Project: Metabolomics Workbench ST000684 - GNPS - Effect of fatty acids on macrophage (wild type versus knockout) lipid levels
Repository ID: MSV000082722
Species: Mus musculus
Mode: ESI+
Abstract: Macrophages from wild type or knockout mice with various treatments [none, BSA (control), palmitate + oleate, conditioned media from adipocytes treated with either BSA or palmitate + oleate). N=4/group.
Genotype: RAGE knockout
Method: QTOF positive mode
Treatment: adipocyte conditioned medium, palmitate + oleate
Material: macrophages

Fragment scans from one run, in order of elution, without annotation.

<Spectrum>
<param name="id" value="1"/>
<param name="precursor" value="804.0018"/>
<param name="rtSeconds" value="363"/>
<mz>745.4797 621.4838 758.5718 184.0737 619.5881 759.5735 604.5380 605.5414 603.5325 784.5729 717.5928 599.5026 146.9805 783.5822 763.4484 599.5239 782.5727 489.2371</mz>
<y>100 83 65 38 34 20 15 13 8 7 7 6 6 6 5 5 5 4</y>
</Spectrum>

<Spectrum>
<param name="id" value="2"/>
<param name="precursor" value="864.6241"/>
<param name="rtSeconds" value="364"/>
<mz>864.6206 806.5703 540.5383 679.5605 522.5269 184.0724 723.5350 782.5621 587.5336 702.5709 604.5212 284.2913 847.5518 603.5438 733.5629 846.6072 604.5453 504.5081</mz>
<y>100 95 49 26 25 13 6 5 4 3 2 2 2 2 2 2 1 1</y>
</Spectrum>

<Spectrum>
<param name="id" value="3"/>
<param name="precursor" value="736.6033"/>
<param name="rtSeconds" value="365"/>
<mz>736.6023 184.0737 551.5018 185.0758 186.0789 124.9997</mz>
<y>100 22 10 2 1 1</y>
</Spectrum>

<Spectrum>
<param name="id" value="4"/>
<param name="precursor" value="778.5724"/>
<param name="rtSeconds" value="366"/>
<mz>778.5723 758.5688 184.0730 593.5641 720.5513 637.5203 341.3062 340.2926 579.5338 339.2910 342.3131 759.5683 592.5425 591.5286</mz>
<y>100 63 28 23 23 6 2 2 2 1 1 1 1 1</y>
</Spectrum>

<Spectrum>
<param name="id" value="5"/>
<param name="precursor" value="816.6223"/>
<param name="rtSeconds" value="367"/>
<mz>758.5708 184.0732 627.5330 631.5541 782.5688 783.5775 759.5725</mz>
<y>100 16 8 2 2 2 1</y>
</Spectrum>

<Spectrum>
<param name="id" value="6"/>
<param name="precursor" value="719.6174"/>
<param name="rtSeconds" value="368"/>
<mz>184.0740 185.0769 186.0781 124.9997 701.5970 550.4934 86.0963</mz>
<y>100 16 7 2 2 2 1</y>
</Spectrum>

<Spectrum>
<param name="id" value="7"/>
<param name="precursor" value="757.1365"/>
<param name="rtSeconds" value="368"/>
<mz>184.0727 185.0750 755.5535 754.5270 616.5482 603.5208 186.0780 698.5235 616.5230 734.5401 566.5126 562.5220 714.4457 613.5286 504.3452</mz>
<y>100 23 22 20 20 18 15 13 12 9 7 7 6 5 5</y>
</Spectrum>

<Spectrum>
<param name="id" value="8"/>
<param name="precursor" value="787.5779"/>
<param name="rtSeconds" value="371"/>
<mz>603.5363 184.0728 646.4911 744.4654 602.5208 185.0769 186.0772 628.5474</mz>
<y>100 36 23 14 13 12 10 2</y>
</Spectrum>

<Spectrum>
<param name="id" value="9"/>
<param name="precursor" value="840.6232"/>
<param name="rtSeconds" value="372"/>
<mz>655.5583 782.5709 654.5543 653.5501 699.5320 184.0728 783.5724 656.5549</mz>
<y>100 60 18 12 11 8 1 1</y>
</Spectrum>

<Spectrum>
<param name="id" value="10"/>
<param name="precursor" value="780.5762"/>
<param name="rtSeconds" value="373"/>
<mz>780.5831 639.5579 184.0729 591.5334 721.4785 597.4863 778.0916 758.5707 575.5073 759.5743</mz>
<y>100 38 15 6 2 2 1 1 1 1</y>
</Spectrum>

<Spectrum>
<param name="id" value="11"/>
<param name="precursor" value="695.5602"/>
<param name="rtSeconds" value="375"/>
<mz>695.5689 580.5407 184.0725 185.0772 186.0777 552.5117 554.5159 187.0765 554.4916</mz>
<y>100 16 14 5 5 1 1 1 1</y>
</Spectrum>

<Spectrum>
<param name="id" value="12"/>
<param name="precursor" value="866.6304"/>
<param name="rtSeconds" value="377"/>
<mz>808.5860 866.6292 184.0738 681.5733 809.5829</mz>
<y>100 83 16 4 2</y>
</Spectrum>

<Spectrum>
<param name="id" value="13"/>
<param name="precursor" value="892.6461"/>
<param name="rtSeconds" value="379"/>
<mz>892.6447 834.6014 184.0731 835.6071</mz>
<y>100 41 12 1</y>
</Spectrum>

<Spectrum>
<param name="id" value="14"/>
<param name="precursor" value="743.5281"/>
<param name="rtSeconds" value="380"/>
<mz>602.5159 601.5098 600.5077 184.0730 314.2759 315.2800 313.2732 599.5070 316.2825 185.0754</mz>
<y>100 20 20 9 5 4 3 2 2 1</y>
</Spectrum>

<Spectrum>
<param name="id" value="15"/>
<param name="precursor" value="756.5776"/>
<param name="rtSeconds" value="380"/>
<mz>756.5828 615.5577 184.0728 329.3272 697.4798</mz>
<y>100 76 12 8 1</y>
</Spectrum>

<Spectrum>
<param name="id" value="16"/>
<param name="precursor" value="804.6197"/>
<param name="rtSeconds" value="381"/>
<mz>746.5719 184.0732 619.5682 649.5186 605.5466 663.5408 576.5030 717.5246 718.5724</mz>
<y>100 16 4 3 3 3 2 1 1</y>
</Spectrum>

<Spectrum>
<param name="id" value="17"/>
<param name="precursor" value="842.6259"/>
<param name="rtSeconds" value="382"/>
<mz>842.6277 784.5880 184.0730 657.5729 656.5688 839.9326 655.5676</mz>
<y>100 20 16 4 1 1 1</y>
</Spectrum>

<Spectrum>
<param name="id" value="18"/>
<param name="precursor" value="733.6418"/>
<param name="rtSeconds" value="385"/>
<mz>184.0737 185.0768 186.0784 125.0008 715.6038 496.3437 86.0977 478.3309 731.2793</mz>
<y>100 19 8 5 3 2 2 1 1</y>
</Spectrum>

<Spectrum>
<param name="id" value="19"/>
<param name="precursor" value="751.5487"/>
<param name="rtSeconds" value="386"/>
<mz>184.0739 185.0769 579.5350 749.2311 125.0003 610.5197 186.0787</mz>
<y>100 39 21 4 3 2 2</y>
</Spectrum>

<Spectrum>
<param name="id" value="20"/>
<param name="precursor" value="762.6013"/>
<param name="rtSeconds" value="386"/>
<mz>762.5920 577.5212 184.0731 387.2901 578.5278 376.2619 185.0770 621.5262 734.5656 735.5571 339.2874 575.6941</mz>
<y>100 90 11 6 3 2 2 1 1 1 1 1</y>
</Spectrum>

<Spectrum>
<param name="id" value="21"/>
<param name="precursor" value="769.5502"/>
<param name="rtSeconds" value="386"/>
<mz>580.5398 184.0738 628.5306 185.0763 579.5347 626.5203 627.5247 752.5523 767.1400</mz>
<y>100 81 40 13 12 11 8 8 3</y>
</Spectrum>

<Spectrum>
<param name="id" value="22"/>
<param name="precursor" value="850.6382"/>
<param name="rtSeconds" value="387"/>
<mz>735.5820 651.5325 626.5159 184.0742 665.5500 734.5718 792.5833 651.5649 750.6324 709.6140 665.5814 709.5759 750.5992 847.9150 385.2760 791.5889 749.6360 792.5473</mz>
<y>100 84 43 34 29 24 23 20 17 15 14 11 10 8 8 7 6 5</y>
</Spectrum>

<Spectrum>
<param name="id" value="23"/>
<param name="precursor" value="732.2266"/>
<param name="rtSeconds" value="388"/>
<mz>184.0732 185.0762 714.5948 730.2729 124.9991</mz>
<y>100 21 7 3 2</y>
</Spectrum>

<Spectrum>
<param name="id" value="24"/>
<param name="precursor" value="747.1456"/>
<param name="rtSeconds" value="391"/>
<mz>184.0734 185.0767 186.0783 385.2757</mz>
<y>100 23 16 3</y>
</Spectrum>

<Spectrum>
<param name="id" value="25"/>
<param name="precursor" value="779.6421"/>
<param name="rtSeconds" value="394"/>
<mz>779.6481 638.5250 184.0730 478.3289 504.3421 186.0767 185.0759 639.5334 760.5810 776.6373 761.5993 577.5159 777.6487 505.3438 187.0794 772.5260 479.3257 594.5691</mz>
<y>100 12 10 5 5 5 4 3 3 2 2 2 1 1 1 1 1 1</y>
</Spectrum>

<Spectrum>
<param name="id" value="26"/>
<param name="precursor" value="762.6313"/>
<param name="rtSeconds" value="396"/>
<mz>184.0726 185.0754 186.0773 760.1594 124.9998 577.5211 86.0974</mz>
<y>100 58 36 14 8 4 3</y>
</Spectrum>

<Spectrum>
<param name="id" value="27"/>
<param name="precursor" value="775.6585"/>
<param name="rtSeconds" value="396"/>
<mz>184.0730 386.2778 385.2744 634.5284 390.2772 391.2805 509.2856 757.5368 508.2829 633.5236 292.2999 293.3036 773.0832 124.9997 773.1572 305.2854</mz>
<y>100 90 75 47 47 39 7 6 5 3 3 2 2 2 2 2</y>
</Spectrum>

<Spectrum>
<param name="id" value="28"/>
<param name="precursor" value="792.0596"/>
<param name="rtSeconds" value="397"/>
<mz>651.5353 607.5584 606.5488 605.5502 184.0729 733.5126 734.5667 313.2712 339.2881</mz>
<y>100 51 30 7 4 2 2 1 1</y>
</Spectrum>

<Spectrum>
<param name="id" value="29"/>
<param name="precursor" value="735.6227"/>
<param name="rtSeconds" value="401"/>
<mz>184.0721 594.5751 185.0747 593.5763 186.0779</mz>
<y>100 76 21 9 3</y>
</Spectrum>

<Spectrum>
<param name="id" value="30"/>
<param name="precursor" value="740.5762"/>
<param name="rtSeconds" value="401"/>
<mz>599.4997 361.2737 380.3153 697.4802 577.5109 313.2727 164.0066 585.5187 379.3134 362.2710 484.2700 600.5117 625.5235 203.1772 269.2244 722.5522 484.2922 282.3371</mz>
<y>100 43 25 13 10 6 4 4 3 2 2 2 2 2 2 2 2 2</y>
</Spectrum>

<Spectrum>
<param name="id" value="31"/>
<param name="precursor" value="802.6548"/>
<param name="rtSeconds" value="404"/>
<mz>802.6537 578.5205 184.0726 577.5214 661.5630 386.2769 387.2820 385.2764 417.2966 418.3003 416.2919 603.5383 617.5546 225.0995</mz>
<y>100 16 15 3 3 2 1 1 1 1 1 1 1 1</y>
</Spectrum>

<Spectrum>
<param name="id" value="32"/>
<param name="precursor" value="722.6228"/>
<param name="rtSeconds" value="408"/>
<mz>184.0731 185.0762 186.0773 581.5338 720.2896 579.5317 124.9991 580.5274</mz>
<y>100 40 18 11 4 4 3 2</y>
</Spectrum>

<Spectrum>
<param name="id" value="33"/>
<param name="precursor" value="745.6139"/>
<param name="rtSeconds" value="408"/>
<mz>604.5372 603.5350 605.5491 184.0729 265.2526 266.2563 339.2886 340.2925 308.2946 309.2987 602.6146 743.1788</mz>
<y>100 25 5 3 3 2 2 2 2 2 2 1</y>
</Spectrum>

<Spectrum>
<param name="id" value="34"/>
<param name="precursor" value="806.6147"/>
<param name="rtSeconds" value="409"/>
<mz>748.5912 665.5541 184.0713 651.5381 578.5223 621.5873 607.5574 621.6131 719.5430 621.5533 666.5497 721.6176 747.5128 577.5242 651.5747 719.5195 620.5711 605.5494</mz>
<y>100 74 63 42 18 14 13 12 10 7 6 5 4 4 4 3 3 3</y>
</Spectrum>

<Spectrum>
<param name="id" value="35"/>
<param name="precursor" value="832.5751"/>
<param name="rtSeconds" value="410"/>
<mz>774.6002 184.0728 604.5367 745.5588 603.5342 773.5588 649.5226 773.5014 775.6084 744.5468</mz>
<y>100 14 10 9 3 2 2 2 1 1</y>
</Spectrum>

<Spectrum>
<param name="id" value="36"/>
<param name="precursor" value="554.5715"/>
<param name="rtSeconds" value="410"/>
<mz>536.5628 280.3230 264.2687 554.5712 518.5553 282.2795 298.3337 506.5596 252.2688 268.3216 265.2763 279.3192 272.3211</mz>
<y>100 36 35 20 10 5 4 3 3 2 2 1 1</y>
</Spectrum>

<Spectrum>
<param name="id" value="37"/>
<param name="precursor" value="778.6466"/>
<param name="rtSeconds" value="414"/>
<mz>720.5863 637.5545 184.0729 414.3099 415.3117 593.5621 413.3029 365.2644 388.2924 361.2715 364.2651 387.2906 417.2956 362.2779 389.2878 416.2897 185.0764 391.2825</mz>
<y>100 73 18 11 7 7 5 5 4 4 4 3 3 3 3 2 2 2</y>
</Spectrum>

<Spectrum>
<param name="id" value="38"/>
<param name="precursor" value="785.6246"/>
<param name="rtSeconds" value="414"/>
<mz>785.6234 644.5909 184.0728 643.5938 357.3613 645.5984 358.3623 185.0759 600.5042 784.0876 630.5506 726.5755</mz>
<y>100 39 16 3 2 2 2 1 1 1 1 1</y>
</Spectrum>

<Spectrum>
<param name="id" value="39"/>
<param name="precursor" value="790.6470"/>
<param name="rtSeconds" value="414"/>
<mz>605.5504 649.5168 747.4921 184.0728 606.5557 627.5366 164.0076 341.3060 352.2866</mz>
<y>100 19 11 6 3 2 1 1 1</y>
</Spectrum>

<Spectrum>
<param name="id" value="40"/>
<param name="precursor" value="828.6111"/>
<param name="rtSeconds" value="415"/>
<mz>687.5873 604.5387 770.6019 184.0736 643.5672 629.5416 603.5306 769.5634 628.5345 315.2687 810.6656 768.5789 185.0766 297.2537</mz>
<y>100 75 40 34 20 20 18 15 13 8 6 4 3 3</y>
</Spectrum>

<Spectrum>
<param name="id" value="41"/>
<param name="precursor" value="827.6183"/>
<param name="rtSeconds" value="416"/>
<mz>603.5353 184.0737 628.5347 769.5579 627.5356 768.5572 642.5839 726.5426 809.6559 341.3043 225.1007 809.6898 604.5448</mz>
<y>100 37 31 25 21 19 11 9 4 3 3 3 2</y>
</Spectrum>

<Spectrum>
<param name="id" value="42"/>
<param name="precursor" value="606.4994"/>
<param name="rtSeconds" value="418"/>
<mz>285.2417 589.4827 571.4755 361.2744 339.2975 269.2266 287.2403 203.1780 307.2365 189.1681 203.1511 147.1152 161.1359 121.1029 175.1447 119.0853 256.2557 211.2140</mz>
<y>100 45 30 26 19 12 12 8 6 5 5 5 4 4 4 3 3 2</y>
</Spectrum>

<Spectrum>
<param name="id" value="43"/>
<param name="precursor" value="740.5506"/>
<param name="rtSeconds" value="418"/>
<mz>740.5497 599.5335 362.2763 363.2819 379.2805 361.2739 378.2790 380.2820 722.5387 625.5089 486.2874 337.2743 351.2914 485.2876 598.5220 203.1786 294.2858 313.2780</mz>
<y>100 32 11 7 7 6 5 4 2 1 1 1 1 1 1 1 1 1</y>
</Spectrum>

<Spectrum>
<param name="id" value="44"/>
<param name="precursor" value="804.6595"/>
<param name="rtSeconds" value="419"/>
<mz>746.6057 804.6546 184.0733 619.5670 605.5509 747.6072 663.5797</mz>
<y>100 20 12 3 2 2 1</y>
</Spectrum>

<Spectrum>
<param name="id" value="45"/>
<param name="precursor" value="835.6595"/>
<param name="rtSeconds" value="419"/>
<mz>835.6589 184.0733 494.3025 651.5312 776.5209 748.6080 652.5323 777.6503 734.5388 611.5375 185.0751 734.5815 762.5980 650.5233 832.9926 817.6589 747.6130 225.1017</mz>
<y>100 16 7 3 2 2 1 1 1 1 1 1 1 1 1 1 1 1</y>
</Spectrum>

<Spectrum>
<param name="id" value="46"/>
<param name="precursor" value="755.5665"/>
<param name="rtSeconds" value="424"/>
<mz>755.5729 614.5568 391.3135 390.3070 392.3133 365.2607 613.5504 389.3035 366.2669 364.2589 367.2693 612.5440 737.5583 514.3234 364.2793 267.2917 753.1564 363.2867</mz>
<y>100 48 12 11 5 4 4 4 3 2 1 1 1 1 1 1 1 1</y>
</Spectrum>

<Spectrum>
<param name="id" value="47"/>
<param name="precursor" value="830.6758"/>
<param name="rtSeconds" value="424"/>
<mz>772.6229 830.6751 184.0728 534.5218 773.6224 552.5380</mz>
<y>100 27 11 3 1 1</y>
</Spectrum>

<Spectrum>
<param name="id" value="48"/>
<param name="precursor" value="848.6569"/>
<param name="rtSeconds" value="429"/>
<mz>848.6561 790.6208 184.0730 789.6177 185.0766</mz>
<y>100 66 16 8 1</y>
</Spectrum>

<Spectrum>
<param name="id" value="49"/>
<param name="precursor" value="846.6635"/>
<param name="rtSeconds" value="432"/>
<mz>788.6164 846.6678 184.0728 789.6152</mz>
<y>100 26 10 1</y>
</Spectrum>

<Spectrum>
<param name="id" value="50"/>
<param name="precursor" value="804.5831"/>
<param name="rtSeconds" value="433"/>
<mz>415.3207 184.0729 389.3042 663.5703 390.2779 746.6028 416.2910 605.5506 580.5395 619.5646 538.3351 417.3376 512.3126 387.2936 786.5751 185.0764</mz>
<y>100 78 59 58 42 34 32 18 14 13 7 6 6 5 5 4</y>
</Spectrum>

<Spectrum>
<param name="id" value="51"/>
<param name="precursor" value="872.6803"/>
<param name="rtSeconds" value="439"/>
<mz>814.6326 184.0732 813.5495 790.5389 855.4899 605.5494 731.5895 688.5808 731.6220</mz>
<y>100 10 3 2 2 1 1 1 1</y>
</Spectrum>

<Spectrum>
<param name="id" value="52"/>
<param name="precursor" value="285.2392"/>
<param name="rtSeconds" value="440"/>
<mz>285.2414 243.1361 71.0911 155.0317 144.0880 229.2240 226.1403 211.2007 201.1253 167.0685 165.0061 57.0714 57.0369 198.0934 84.0812 181.0111 85.1048 267.2606</mz>
<y>100 8 7 4 3 3 3 3 3 3 3 2 2 2 2 2 1 1</y>
</Spectrum>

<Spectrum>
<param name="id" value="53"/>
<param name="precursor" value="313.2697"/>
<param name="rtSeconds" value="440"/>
<mz>149.0233 313.2737 91.0546 205.0852 239.0693 57.0745 85.1015 65.0402 271.1743 93.0325 121.0224 212.1350 206.0957 183.0610 95.0857 165.1294 137.1370 67.0580</mz>
<y>100 100 65 26 7 4 3 2 2 2 2 2 2 1 1 1 1 1</y>
</Spectrum>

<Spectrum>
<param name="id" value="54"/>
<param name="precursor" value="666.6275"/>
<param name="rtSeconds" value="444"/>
<mz>551.5027 666.6260 311.2942 606.4393 552.5025 649.4727 239.2319 393.2390 313.2735 631.5555 648.6172</mz>
<y>100 26 4 3 2 2 2 2 1 1 1</y>
</Spectrum>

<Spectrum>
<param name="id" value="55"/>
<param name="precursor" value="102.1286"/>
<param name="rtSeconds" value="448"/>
<mz>102.1274 60.0467 60.0831 58.0665 57.0719 74.0981 61.0657</mz>
<y>100 72 25 2 2 1 1</y>
</Spectrum>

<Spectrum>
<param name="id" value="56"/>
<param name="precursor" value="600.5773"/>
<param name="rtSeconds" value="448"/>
<mz>565.5399 600.5734 329.3264 311.2574 313.2730 583.5497 327.3136 415.2525 328.3213 583.4963 309.2470 583.5301 237.2225 598.6459 327.2616 565.4761</mz>
<y>100 44 42 36 9 4 4 3 2 1 1 1 1 1 1 1</y>
</Spectrum>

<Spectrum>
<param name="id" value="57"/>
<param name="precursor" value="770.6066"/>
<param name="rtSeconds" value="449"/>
<mz>770.6001 629.5441 711.5292 565.5610 184.0719 752.6611 735.5709 341.3076 735.5991 587.5352 628.5402 689.5120 616.5078 752.6180 342.3083 581.5300 727.5159</mz>
<y>100 21 13 2 2 1 1 1 1 1 1 1 1 1 1 1 1</y>
</Spectrum>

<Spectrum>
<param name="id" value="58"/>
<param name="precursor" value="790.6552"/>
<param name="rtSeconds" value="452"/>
<mz>790.6559 605.5506 184.0729 185.0747 186.0775 732.5569 264.2679 772.6668 610.5886</mz>
<y>100 25 20 4 3 1 1 1 1</y>
</Spectrum>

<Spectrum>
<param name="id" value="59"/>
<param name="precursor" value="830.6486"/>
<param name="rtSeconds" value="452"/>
<mz>184.0722 185.0760 772.6185 359.2619 812.7210 472.3546 689.5734 689.5997 361.2787 828.0836</mz>
<y>100 18 11 7 7 5 4 3 3 3</y>
</Spectrum>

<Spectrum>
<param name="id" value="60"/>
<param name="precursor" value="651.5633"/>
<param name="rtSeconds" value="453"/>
<mz>329.3269 59.0623 616.5533 634.5563 330.3293 59.0756 204.1811</mz>
<y>100 47 33 11 8 7 6</y>
</Spectrum>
